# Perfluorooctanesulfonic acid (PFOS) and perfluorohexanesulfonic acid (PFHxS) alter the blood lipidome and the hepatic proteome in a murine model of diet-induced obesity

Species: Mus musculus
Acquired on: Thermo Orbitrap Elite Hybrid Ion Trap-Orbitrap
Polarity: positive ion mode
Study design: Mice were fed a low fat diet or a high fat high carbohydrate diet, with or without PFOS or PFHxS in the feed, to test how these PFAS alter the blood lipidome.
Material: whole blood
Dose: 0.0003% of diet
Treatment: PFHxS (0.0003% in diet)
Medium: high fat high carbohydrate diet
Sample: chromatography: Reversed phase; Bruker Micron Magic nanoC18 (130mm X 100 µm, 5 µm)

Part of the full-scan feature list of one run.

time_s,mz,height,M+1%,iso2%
3012,741.195,5.6e6,74,60
3012,467.102,4.3e6,41,21
3012,1003.241,5.0e5,89,74
3012,929.223,4.9e5,84,69
3012,815.212,2.8e5,70,54
3012,855.204,2.6e5,66,49
3012,565.566,2.0e5,34,7
3012,1000.285,1.6e5,60,-
3012,579.105,1.5e5,46,26
3012,926.266,1.3e5,51,-
3012,1152.279,1.2e5,73,59
3012,653.123,1.2e5,51,33
3012,617.154,1.2e5,41,24
3012,447.100,9.1e4,28,20
3012,1077.260,8.8e4,102,80
3012,707.167,7.8e4,48,39
3012,1225.298,7.8e4,98,92
3012,907.257,6.8e4,83,47
3012,711.110,6.4e4,70,38
3012,727.143,6.2e4,-,-
3012,623.039,5.8e4,46,44
3012,801.159,5.5e4,67,43
3012,799.180,5.5e4,66,44
3012,639.627,4.8e4,46,-
3012,762.180,4.7e4,46,41
3012,1074.304,4.5e4,-,-
3012,767.173,4.0e4,-,-
3012,645.203,3.8e4,-,-
3012,1220.342,3.6e4,-,-
3012,768.173,3.5e4,60,33
3012,765.155,3.5e4,-,-
3012,911.212,3.4e4,59,47
3012,751.193,3.1e4,-,-
3012,433.064,3.0e4,-,-
3012,1300.317,2.9e4,93,66
3012,931.201,2.7e4,-,-
3012,615.192,2.6e4,48,-
3012,752.194,2.6e4,53,-
3012,1061.228,2.5e4,67,51
3012,534.969,2.4e4,46,-
